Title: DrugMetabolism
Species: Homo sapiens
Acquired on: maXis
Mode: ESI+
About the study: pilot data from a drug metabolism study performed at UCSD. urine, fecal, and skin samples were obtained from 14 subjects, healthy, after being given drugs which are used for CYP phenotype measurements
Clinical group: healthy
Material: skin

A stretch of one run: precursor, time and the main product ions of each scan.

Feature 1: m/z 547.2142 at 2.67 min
strong (>30%): 547.215
medium (5-30%): 265.107 307.150 337.101 545.210
weak (<5%): 181.051 233.076 233.124 283.150 285.125

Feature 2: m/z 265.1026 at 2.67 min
strong (>30%): 249.111 265.101
medium (5-30%): 81.060 187.076 193.087 221.112 231.137 234.089 248.121 249.145

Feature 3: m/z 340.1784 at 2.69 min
strong (>30%): 340.178
medium (5-30%): 163.074 181.044 321.131 338.102 338.165 338.212 338.678
weak (<5%): 127.072 181.085

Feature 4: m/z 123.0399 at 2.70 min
strong (>30%): 123.039
medium (5-30%): 79.047 82.067 105.030
weak (<5%): 95.080 99.934 106.031

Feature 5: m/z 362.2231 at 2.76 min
strong (>30%): 80.050 87.038 89.054 102.063 111.067 124.074 133.084 146.088 199.120 360.180

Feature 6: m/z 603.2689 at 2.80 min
strong (>30%): 415.164
medium (5-30%): 245.069 263.078 416.168 433.175
weak (<5%): 227.058 417.170

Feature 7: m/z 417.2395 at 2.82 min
strong (>30%): 89.053 133.083 144.072 161.055 166.088 167.067 401.155 415.105 415.167
medium (5-30%): 188.101

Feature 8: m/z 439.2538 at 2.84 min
strong (>30%): 89.053 133.081 144.075 188.100 437.250
medium (5-30%): 166.086 177.109 221.138 232.129 417.240

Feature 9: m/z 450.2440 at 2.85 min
strong (>30%): 450.244
medium (5-30%): 447.230 447.736
weak (<5%): 89.055 181.046 188.103 265.137 439.255 448.159 448.239

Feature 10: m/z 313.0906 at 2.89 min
strong (>30%): 149.057
medium (5-30%): 115.070 151.036 189.091 207.089 209.114 291.073 297.163 311.145 311.184

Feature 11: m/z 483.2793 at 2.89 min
strong (>30%): 89.054 133.081 144.073 166.087 177.110 188.101 210.115 232.126 481.249
medium (5-30%): 221.141

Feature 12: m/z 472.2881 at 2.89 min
strong (>30%): 89.053 124.075 133.082 177.110 469.274
medium (5-30%): 155.098 199.121 221.136 470.230 470.276

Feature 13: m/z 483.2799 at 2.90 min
strong (>30%): 89.054 133.085 166.086 177.109 188.098 481.246
medium (5-30%): 210.117 296.158 465.229 480.262

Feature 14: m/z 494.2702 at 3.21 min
strong (>30%): 494.266
medium (5-30%): 89.054 133.082 146.091 151.034 177.110 232.127 233.076 283.151 491.265

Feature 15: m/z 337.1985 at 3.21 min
strong (>30%): 127.074 149.057 236.161 245.070 245.138 267.151 319.189 321.165 322.173 331.197

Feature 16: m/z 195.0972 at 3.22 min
strong (>30%): 195.097
medium (5-30%): 81.063 121.107 137.054 147.009 153.095
weak (<5%): 105.027 136.122 151.107 177.131

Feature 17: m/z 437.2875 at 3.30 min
strong (>30%): 435.235 435.270 437.284
weak (<5%): 193.118 233.084 299.204 377.234 418.233 419.271 434.264

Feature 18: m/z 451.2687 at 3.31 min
strong (>30%): 449.250 451.267
medium (5-30%): 227.125 335.176 393.223 449.218
weak (<5%): 207.101 249.141 349.205 433.256

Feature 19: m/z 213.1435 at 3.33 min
strong (>30%): 213.145
medium (5-30%): 106.031 135.113 149.051 150.059 166.072 176.152 192.088 196.139 202.098

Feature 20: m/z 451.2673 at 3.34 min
strong (>30%): 449.253 451.268
medium (5-30%): 225.106 335.181 336.184 393.229 433.234 449.213
weak (<5%): 163.070 377.189

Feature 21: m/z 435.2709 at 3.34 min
strong (>30%): 435.272
medium (5-30%): 401.216 433.185 433.252
weak (<5%): 149.093 227.115 261.115 379.189 415.210 417.260

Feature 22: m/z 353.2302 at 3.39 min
strong (>30%): 353.230
medium (5-30%): 351.213
weak (<5%): 125.092 159.110 163.070 165.123 189.131 223.113 258.102 319.185

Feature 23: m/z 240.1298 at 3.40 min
strong (>30%): 163.072
medium (5-30%): 105.028 164.076

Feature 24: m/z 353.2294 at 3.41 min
strong (>30%): 353.229
medium (5-30%): 242.140 351.213
weak (<5%): 151.105 153.087 168.053 175.095 183.099 222.147 258.104

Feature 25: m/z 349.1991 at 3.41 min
strong (>30%): 349.198
medium (5-30%): 347.146 347.179
weak (<5%): 83.077 107.080 135.041 165.087 173.112 175.070 277.216

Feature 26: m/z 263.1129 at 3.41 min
strong (>30%): 261.109
medium (5-30%): 263.116

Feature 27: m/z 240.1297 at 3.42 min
strong (>30%): 163.072
medium (5-30%): 105.028 117.086 164.076

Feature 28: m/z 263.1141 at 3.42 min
strong (>30%): 261.109
medium (5-30%): 263.114

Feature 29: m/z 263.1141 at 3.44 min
strong (>30%): 261.108 263.113

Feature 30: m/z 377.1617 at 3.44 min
strong (>30%): 258.101
medium (5-30%): 197.080 295.090 375.170 375.214
weak (<5%): 149.055 221.152 249.148 313.094

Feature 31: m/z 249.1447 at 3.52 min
strong (>30%): 249.145
medium (5-30%): 81.065 133.092 175.111 183.068 183.103 184.070 197.010 225.113 238.118

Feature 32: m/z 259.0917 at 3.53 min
strong (>30%): 259.093
weak (<5%): 123.116 184.072 191.108 197.149 199.147 200.110 230.087 236.091 252.103

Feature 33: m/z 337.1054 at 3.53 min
strong (>30%): 335.219 337.107
weak (<5%): 137.095 141.051 155.103 175.108 256.108 279.152 317.205 318.127

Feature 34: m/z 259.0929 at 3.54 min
strong (>30%): 259.094

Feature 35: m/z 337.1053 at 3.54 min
strong (>30%): 335.217 337.103
medium (5-30%): 335.187
weak (<5%): 158.149 255.138 262.149 270.023 291.150 307.135 335.081

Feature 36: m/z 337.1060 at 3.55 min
strong (>30%): 337.105
medium (5-30%): 335.181 335.219
weak (<5%): 185.081 195.139 234.105 287.100 308.295 317.215 335.133

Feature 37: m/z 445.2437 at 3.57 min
strong (>30%): 203.130 233.082 239.127 245.139 259.158 409.228 411.241 427.237 429.252 443.219

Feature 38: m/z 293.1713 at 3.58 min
strong (>30%): 123.039 293.172
medium (5-30%): 93.065 111.075 177.086 179.150 235.130 274.224 275.200 291.194

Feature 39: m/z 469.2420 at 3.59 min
strong (>30%): 233.078 261.107 467.254 469.238
medium (5-30%): 135.076 151.111 183.132 225.109 338.229 466.279

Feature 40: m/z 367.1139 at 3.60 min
strong (>30%): 365.135 365.192 365.227 367.114
medium (5-30%): 151.076 209.107 224.101 251.122 261.123 349.201

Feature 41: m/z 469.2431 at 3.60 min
strong (>30%): 261.109 467.259 469.239
medium (5-30%): 123.037 149.055 227.123 233.086 415.250 433.257 466.246

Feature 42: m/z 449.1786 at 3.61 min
strong (>30%): 449.180
medium (5-30%): 133.061 227.124 241.142 429.247 447.233
weak (<5%): 203.123 259.154 351.217 411.241

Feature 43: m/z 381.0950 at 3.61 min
strong (>30%): 379.206 381.094
medium (5-30%): 85.057 123.051 141.086 151.148 207.140 233.078 234.077 343.230

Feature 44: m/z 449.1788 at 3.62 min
strong (>30%): 449.178
medium (5-30%): 241.141 333.094 429.246 447.236 447.270
weak (<5%): 133.061 351.216 411.235 430.254

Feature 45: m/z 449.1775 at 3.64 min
strong (>30%): 449.179
medium (5-30%): 149.059 447.234 447.271
weak (<5%): 245.137 259.152 333.096 351.213 393.089 429.255

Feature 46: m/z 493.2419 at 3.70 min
strong (>30%): 491.262 491.299
medium (5-30%): 125.094 135.079 227.142 291.157 319.232 431.251 455.356 490.247

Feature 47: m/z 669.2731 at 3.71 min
strong (>30%): 609.254 669.275
medium (5-30%): 227.141 337.103 353.101 489.201 549.224 610.251 666.443 667.340

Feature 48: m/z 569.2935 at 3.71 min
strong (>30%): 569.295
medium (5-30%): 227.130 246.136 251.123 553.335 566.322 566.376 567.247 567.312 567.364

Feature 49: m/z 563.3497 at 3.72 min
strong (>30%): 561.341 563.355
medium (5-30%): 213.109 227.122 261.107 353.091 447.275 525.264 543.289 561.269

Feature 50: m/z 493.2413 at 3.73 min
strong (>30%): 493.240
medium (5-30%): 491.262 491.304
weak (<5%): 123.077 143.103 167.100 207.130 411.174 490.277 490.331

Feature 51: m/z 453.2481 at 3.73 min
strong (>30%): 451.268 453.246
weak (<5%): 139.074 227.125 293.168 309.126 393.162 419.306 450.254 451.143

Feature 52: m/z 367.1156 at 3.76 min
strong (>30%): 365.135 367.115
medium (5-30%): 151.108 183.093 289.215 297.138 348.220 365.194 365.230 365.278

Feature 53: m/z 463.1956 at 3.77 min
strong (>30%): 463.193
medium (5-30%): 347.112 461.211 461.261 461.284
weak (<5%): 135.079 261.109 443.281 460.286 461.180

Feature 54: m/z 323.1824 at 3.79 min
strong (>30%): 323.180
medium (5-30%): 94.057 110.065 162.090 165.080 179.028 193.037 289.176 321.145 321.171

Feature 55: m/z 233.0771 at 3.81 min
strong (>30%): 233.076
weak (<5%): 83.042 135.078 170.092 183.042 188.153 190.048 199.173 210.097 229.080

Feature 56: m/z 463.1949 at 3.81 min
strong (>30%): 463.195
medium (5-30%): 243.079 461.253 461.292
weak (<5%): 249.153 289.132 341.156 347.121 418.090 461.219

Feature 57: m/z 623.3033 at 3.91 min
strong (>30%): 621.411 623.304
medium (5-30%): 477.989 540.006 541.012 558.020 620.374 621.321
weak (<5%): 393.968 475.993

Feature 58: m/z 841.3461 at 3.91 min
strong (>30%): 841.343
medium (5-30%): 721.308 781.326 782.335
weak (<5%): 193.098 394.261 662.265 722.309 837.406 838.465

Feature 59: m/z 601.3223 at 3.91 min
strong (>30%): 227.126 397.220 413.216 415.235 583.307 598.324 599.319
medium (5-30%): 117.086 414.220 584.312

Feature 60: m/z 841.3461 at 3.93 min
strong (>30%): 841.345
medium (5-30%): 721.312 781.324 782.332
weak (<5%): 601.268 661.271 722.309 783.333 839.486 839.542
